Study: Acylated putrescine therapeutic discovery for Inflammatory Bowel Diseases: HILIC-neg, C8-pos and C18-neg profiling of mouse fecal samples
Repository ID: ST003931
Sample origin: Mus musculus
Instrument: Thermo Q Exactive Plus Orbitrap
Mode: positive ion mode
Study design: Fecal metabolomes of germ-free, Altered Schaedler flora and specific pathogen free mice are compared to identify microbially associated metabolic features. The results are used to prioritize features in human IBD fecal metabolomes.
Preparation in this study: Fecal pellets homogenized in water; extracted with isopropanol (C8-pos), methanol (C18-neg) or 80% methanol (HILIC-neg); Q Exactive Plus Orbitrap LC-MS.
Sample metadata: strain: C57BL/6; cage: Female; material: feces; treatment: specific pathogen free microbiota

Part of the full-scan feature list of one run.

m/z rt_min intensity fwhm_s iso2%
305.247 5.46 2.0e6 7 -
482.324 5.47 4.3e6 4 5
408.309 5.54 6.0e6 4 4
348.290 5.55 2.7e6 6 -
367.282 5.56 2.2e7 5 3
362.326 5.56 4.7e6 5 -
327.289 5.56 4.5e6 5 -
345.300 5.56 1.1e7 5 3
485.360 5.56 4.3e6 3 5
427.357 5.57 5.0e6 5 5
445.368 5.60 4.3e6 6 5
550.387 5.60 2.4e6 4 -
551.435 5.62 3.7e6 3 6
301.211 5.63 2.6e6 4 -
324.290 5.63 6.1e6 4 3
329.245 5.63 4.3e6 3 3
351.227 5.64 2.2e6 3 -
444.379 5.66 2.0e6 6 -
228.196 5.67 1.1e7 5 1
401.341 5.67 3.6e6 4 5
244.191 5.67 3.4e6 4 -
242.211 5.67 3.1e6 5 -
441.334 5.67 2.7e6 5 -
226.180 5.67 2.4e6 20 -
337.271 5.67 3.6e6 4 3
408.308 5.68 5.5e6 5 3
326.305 5.69 3.4e6 4 3
339.287 5.69 2.8e6 4 3
417.369 5.69 2.2e6 4 4
284.295 5.70 6.4e7 6 2
306.277 5.70 8.8e6 5 2
236.071 5.70 7.8e6 21 -
338.342 5.70 2.0e6 11 3
567.582 5.70 2.0e6 3 8
497.377 5.70 2.0e6 5 6
327.227 5.79 6.2e6 3 2
603.466 5.80 4.5e6 3 8
256.263 5.80 2.9e6 32 -
625.448 5.80 2.7e6 3 6
321.210 5.80 2.3e6 4 -
407.293 5.81 4.1e6 2 -
783.663 5.82 3.6e6 3 20
747.592 5.82 2.4e7 7 10
746.595 5.82 5.7e6 5 -
466.329 5.82 5.1e6 4 -
402.338 5.83 1.0e7 9 4
401.342 5.83 2.8e6 10 -
769.574 5.86 4.3e6 6 -
381.297 5.86 2.9e8 8 3
739.606 5.86 1.1e8 6 12
310.310 5.86 6.8e6 5 -
397.271 5.86 6.2e6 10 -
299.294 5.86 5.2e6 6 -
359.316 5.86 1.5e9 5 3
376.342 5.86 6.5e8 6 -
341.305 5.86 5.5e8 5 3
267.268 5.86 4.7e7 6 -
736.597 5.86 4.4e6 3 -
285.279 5.87 1.6e7 5 -
249.258 5.87 8.2e6 6 -
557.443 5.87 5.7e6 3 -
378.348 5.88 2.0e7 5 -
250.261 5.88 2.2e6 5 -
743.640 5.89 1.4e7 7 -
286.282 5.89 3.0e6 6 -
359.297 5.89 7.4e6 5 -
376.322 5.89 3.4e6 5 -
341.288 5.89 2.7e6 6 -
742.637 5.90 3.1e7 7 -
744.643 5.90 3.5e6 7 -
801.576 5.90 2.6e6 5 -
741.641 5.90 7.2e6 7 -
307.263 5.92 2.0e6 4 -
390.358 5.94 1.1e7 10 -
416.353 5.94 3.8e6 11 -
415.357 5.96 3.5e6 5 -
460.415 5.98 9.1e6 4 6
594.380 5.99 2.4e6 7 -
391.284 6.06 2.0e7 4 4
413.266 6.06 5.6e6 4 4
336.326 6.07 3.7e6 5 3
369.352 6.13 6.4e6 5 4
371.316 6.15 2.7e6 4 3
429.373 6.17 8.7e6 5 5
478.426 6.18 2.5e6 5 6
469.365 6.18 8.2e6 4 6
463.318 6.21 3.9e6 4 6
423.326 6.21 3.1e6 4 4
417.373 6.29 2.3e6 4 5
309.279 6.30 2.6e7 4 3
326.305 6.30 2.4e7 4 3
263.237 6.30 5.1e6 4 2
331.261 6.30 3.9e6 4 3
353.266 6.31 4.2e6 29 3
427.357 6.31 4.5e6 4 -
449.339 6.31 2.3e6 4 -
365.302 6.34 4.1e6 4 -
367.318 6.36 1.5e7 4 3
345.336 6.36 5.9e6 4 3
362.363 6.36 2.8e6 4 -
312.326 6.38 4.2e6 4 3
488.446 6.41 2.4e6 4 7
597.413 6.44 4.8e6 4 8
451.354 6.47 2.9e6 4 -
429.373 6.47 8.5e6 5 5
376.297 6.49 2.1e6 5 -
338.341 6.51 2.4e8 5 3
360.323 6.51 3.9e7 5 3
675.676 6.51 2.1e7 3 12
701.619 6.51 1.0e7 3 13
697.658 6.51 7.6e6 3 12
321.315 6.51 2.1e6 5 -
370.387 6.51 3.6e6 5 -
369.384 6.52 1.5e7 5 -
551.424 6.52 2.9e6 7 -
746.663 6.54 3.6e6 4 -
404.373 6.55 1.3e7 4 4
369.336 6.55 5.3e6 4 3
431.388 6.55 3.9e6 4 6
622.444 6.55 6.2e7 4 8
387.347 6.55 1.8e7 4 4
488.446 6.55 1.5e7 4 6
409.329 6.56 2.7e7 4 3
644.426 6.56 2.9e6 4 9
580.457 6.59 4.4e6 5 8
383.367 6.59 3.2e6 5 -
586.416 6.59 2.9e6 5 -
585.412 6.60 7.8e6 5 -
419.315 6.63 8.6e6 12 5
411.325 6.63 2.3e6 4 -
597.412 6.65 3.6e6 4 -
441.297 6.65 3.2e6 10 6
425.339 6.68 2.3e6 4 4
512.504 6.71 2.3e6 4 8
393.315 6.74 2.4e6 4 4
450.430 6.76 2.0e6 4 5
587.428 6.78 2.0e6 4 8
599.427 6.82 2.0e7 6 8
594.473 6.82 1.2e7 5 8
397.383 6.82 9.1e6 5 5
569.433 6.82 2.5e6 6 7
599.445 6.83 2.7e6 4 12
425.341 6.84 2.7e6 4 3
568.427 6.92 3.1e6 10 -
551.425 6.92 5.3e6 4 10
397.346 6.99 2.4e6 4 3
601.444 7.01 5.0e6 5 8
439.393 7.04 3.2e6 5 5
395.350 7.04 1.5e7 4 2
390.394 7.04 4.4e6 4 3
373.368 7.05 5.7e6 4 4
479.386 7.05 2.3e6 5 6
340.357 7.06 8.0e6 4 3
516.478 7.12 3.8e6 4 7
366.373 7.15 4.4e6 4 4
421.365 7.15 3.3e6 4 4
431.352 7.18 2.4e6 4 5
385.346 7.20 1.8e7 4 5
407.328 7.20 2.8e6 4 5
437.360 7.21 5.5e6 4 3
540.535 7.21 2.3e6 6 8
585.109 7.21 2.1e6 10 -
551.425 7.21 2.1e6 5 9
432.405 7.21 2.0e6 3 4
397.346 7.23 2.0e6 4 -
416.373 7.25 2.0e6 5 -
429.373 7.27 1.1e7 4 5
469.365 7.27 5.6e6 4 6
411.362 7.34 1.5e7 4 5
433.344 7.34 3.1e6 4 5
442.389 7.37 3.0e6 6 4
604.791 7.38 2.7e6 10 -
604.456 7.39 2.5e6 10 -
685.465 7.40 2.2e6 4 12
663.483 7.42 2.4e6 3 11
399.362 7.46 3.9e7 4 4
421.344 7.46 5.9e6 4 4
531.408 7.48 4.1e6 4 5
653.154 7.48 2.1e6 9 -
551.425 7.53 3.4e6 5 8
564.431 7.53 2.6e6 3 6
638.813 7.53 2.2e6 9 -
411.362 7.55 2.7e7 4 5
623.803 7.55 3.7e6 9 -
433.344 7.55 3.4e6 5 5
409.383 7.55 2.1e6 3 13
701.852 7.55 1.9e6 8 -
599.446 7.56 2.7e6 5 11
468.405 7.56 2.3e6 4 5
569.435 7.56 2.8e6 4 -
568.427 7.56 2.0e6 6 -
702.187 7.58 2.1e6 8 -
430.389 7.59 3.8e6 5 5
672.836 7.63 2.4e6 10 -
658.160 7.65 2.5e6 9 -
672.501 7.65 2.4e6 9 -
657.826 7.67 2.5e6 8 -
736.209 7.67 2.0e6 8 -
456.405 7.67 6.0e6 3 5
756.559 7.69 4.0e6 4 10
409.344 7.69 3.8e6 4 4
387.362 7.69 3.0e6 4 -
423.381 7.69 2.6e6 4 -
734.578 7.69 2.6e6 4 12
418.425 7.69 2.2e6 4 -
401.399 7.69 2.1e6 3 -
568.566 7.70 3.9e6 5 9
643.151 7.70 3.6e6 9 -
416.365 7.71 4.9e6 4 7
643.819 7.71 2.5e6 10 -
721.199 7.72 1.9e6 9 -
413.378 7.73 1.1e8 4 5
435.360 7.73 1.2e7 5 -
825.748 7.73 3.1e6 3 22
436.363 7.74 3.5e6 5 -
444.420 7.75 3.4e6 8 -
706.524 7.75 2.1e6 9 -
691.848 7.77 2.4e6 9 -
692.183 7.80 2.9e6 8 -
677.173 7.81 2.4e6 9 -
677.508 7.83 2.9e6 9 -
755.556 7.83 2.1e6 9 -
662.498 7.84 4.1e6 10 -
465.392 7.84 3.7e6 4 4
460.436 7.84 2.6e6 4 -
740.881 7.84 2.4e6 9 -
443.409 7.84 2.0e6 4 -
718.583 7.85 3.0e6 5 12
740.565 7.86 2.7e6 3 14
663.167 7.86 3.1e6 9 -
594.507 7.89 3.7e6 3 6
650.475 7.89 8.9e6 3 8
572.525 7.89 7.7e6 4 8
716.522 7.89 2.1e6 5 10
711.196 7.90 2.6e6 7 -
725.871 7.91 2.3e6 9 -
444.405 7.91 3.6e7 3 5
449.360 7.91 4.1e6 4 -
576.499 7.91 3.7e6 13 -
430.380 7.92 2.8e7 4 11
397.383 7.93 7.4e6 3 5
716.567 7.93 3.1e6 4 -
453.370 7.93 2.2e6 4 -
445.368 7.94 3.2e6 6 -
696.855 7.94 3.0e6 9 -
738.548 7.94 2.2e6 5 -
429.373 7.94 1.6e7 5 -
470.420 7.96 2.5e7 3 5
401.378 7.96 5.0e6 3 5
383.367 7.96 2.3e6 3 -
423.360 7.96 5.9e6 3 4
696.520 7.96 2.6e6 9 -
475.376 7.96 2.9e6 3 6
681.845 7.98 4.8e6 9 -
556.530 8.02 4.4e6 7 8
745.218 8.02 2.1e6 9 -
685.624 8.02 4.0e6 4 -
578.512 8.02 3.0e6 7 7
780.553 8.02 2.7e6 4 18
730.542 8.02 2.7e6 9 -
236.071 8.06 9.4e6 12 -
730.877 8.06 2.7e6 9 -
715.868 8.09 2.3e6 9 -
444.420 8.09 2.1e6 5 -
427.393 8.11 2.2e6 5 -
409.383 8.11 2.0e6 5 -
701.192 8.12 4.0e6 10 -
779.576 8.12 2.2e6 7 -
664.491 8.12 1.4e7 6 8
639.517 8.12 2.9e6 8 -
554.514 8.14 4.6e6 4 -
576.496 8.14 3.4e6 5 -
634.562 8.14 2.1e6 6 -
536.504 8.15 2.8e6 4 8
764.566 8.15 2.0e6 8 -
596.598 8.16 1.1e7 3 9
749.890 8.17 1.9e6 9 -
458.420 8.19 1.7e7 4 5
256.263 8.19 2.7e6 470 -
463.376 8.19 2.7e6 4 -
226.180 8.19 2.2e6 420 -
706.538 8.20 2.3e6 4 -
655.526 8.21 3.2e6 5 9
415.393 8.22 1.5e7 4 -
437.375 8.22 1.3e7 4 5
397.383 8.22 6.2e6 4 5
570.546 8.22 5.9e6 3 8
592.528 8.22 3.2e6 4 7
484.436 8.22 3.0e6 5 5
756.554 8.22 2.9e6 6 13
702.506 8.22 2.1e6 5 -
735.215 8.22 2.1e6 10 -
432.420 8.22 5.3e6 4 6
562.520 8.22 3.6e6 4 8
720.874 8.24 4.4e6 9 -
703.575 8.24 1.1e7 4 11
720.539 8.26 3.3e6 9 -
547.400 8.27 1.9e7 3 8
550.629 8.28 5.6e6 4 8
569.381 8.28 3.7e6 4 9
769.572 8.28 2.0e6 9 -
360.324 8.32 2.5e6 34 -
782.569 8.33 3.1e7 4 14
804.551 8.33 2.1e6 4 -
665.532 8.35 4.2e6 5 11
732.554 8.37 3.4e6 6 11
739.887 8.37 2.9e6 9 -
560.501 8.39 4.5e6 4 -
538.519 8.39 4.5e6 3 8
740.555 8.39 2.7e6 8 6
678.507 8.39 9.0e6 4 9
653.533 8.39 7.0e6 4 9
562.520 8.42 2.0e6 4 -
705.590 8.43 2.4e6 5 13
504.441 8.45 1.3e7 4 7
495.381 8.45 4.2e6 4 6
490.426 8.45 1.0e8 4 6
473.399 8.45 2.8e7 4 6
531.452 8.45 4.0e6 4 8
806.569 8.47 2.3e6 3 10
472.436 8.48 1.4e7 4 5
759.903 8.49 2.3e6 9 -
759.234 8.49 2.4e6 9 -
691.548 8.49 1.3e7 4 -
686.593 8.49 2.9e6 4 12
692.552 8.51 5.4e6 4 -
758.570 8.52 5.3e7 4 12
780.551 8.52 3.6e6 4 -
716.523 8.52 2.2e6 4 -
782.569 8.55 1.1e7 4 -
564.535 8.57 2.1e6 4 10
632.525 8.57 1.5e7 4 10
637.480 8.57 1.4e7 4 10
646.540 8.57 2.1e6 4 -
624.629 8.58 7.1e6 3 11
679.548 8.59 7.0e6 5 11
709.522 8.59 3.4e6 5 11
561.488 8.66 2.6e6 4 9
784.585 8.66 3.2e7 5 14
806.567 8.66 2.3e6 4 -
578.514 8.67 2.2e6 4 -
717.564 8.67 3.1e6 5 16
734.569 8.68 7.5e6 4 11
486.452 8.72 2.6e6 6 -
383.367 8.73 2.0e6 5 6
613.481 8.76 4.3e6 4 10
608.525 8.76 3.9e6 4 10
723.538 8.77 3.2e6 6 -
583.451 8.77 2.6e6 4 13
718.583 8.81 2.2e6 6 13
693.564 8.82 4.2e7 4 11
688.609 8.82 1.1e7 5 11
313.273 8.82 5.8e6 6 3
331.284 8.82 3.0e6 6 -
760.585 8.83 3.6e7 4 13
766.574 8.83 3.5e6 4 -
782.567 8.83 2.3e6 3 -
634.541 8.86 1.3e8 3 10
648.556 8.86 1.2e7 5 12
337.273 8.86 3.1e6 3 3
639.496 8.86 4.9e7 5 10
617.514 8.86 3.8e6 4 11
655.470 8.87 3.5e6 5 -
579.441 8.91 4.4e6 4 9
610.184 8.94 4.0e6 4 37
397.383 8.94 2.8e6 5 6
572.525 8.94 2.4e6 5 9
577.481 8.94 2.1e6 5 -
719.580 8.96 1.1e7 4 -
749.554 8.96 2.7e6 5 -
714.624 8.96 2.5e6 4 12
786.601 8.98 2.3e7 4 13
720.583 8.98 5.1e6 5 4
810.601 9.01 4.7e6 4 -
707.579 9.02 2.1e6 6 13
575.503 9.02 2.2e6 5 -
737.554 9.03 2.9e6 5 14
732.598 9.03 2.1e6 4 13
610.541 9.04 5.1e7 3 9
615.496 9.04 3.6e7 5 9
624.556 9.04 7.7e6 4 10
631.470 9.04 2.9e6 5 13
593.457 9.11 7.8e6 4 11
615.439 9.11 2.6e6 4 9
562.520 9.12 2.2e6 3 9
702.543 9.12 2.0e6 4 13
548.504 9.13 1.2e7 4 8
840.654 9.13 2.3e6 4 17
763.570 9.14 5.6e6 5 14
812.616 9.14 2.9e6 4 17
818.672 9.15 3.8e6 4 19
758.614 9.16 5.3e6 4 -
657.486 9.16 2.8e6 5 14
601.519 9.16 2.2e6 4 -
636.557 9.16 7.7e7 3 11
641.512 9.16 3.7e7 5 11
650.572 9.16 7.4e6 4 -
721.507 9.16 3.9e6 5 13
551.503 9.16 2.1e6 4 8
663.454 9.18 5.5e7 4 11
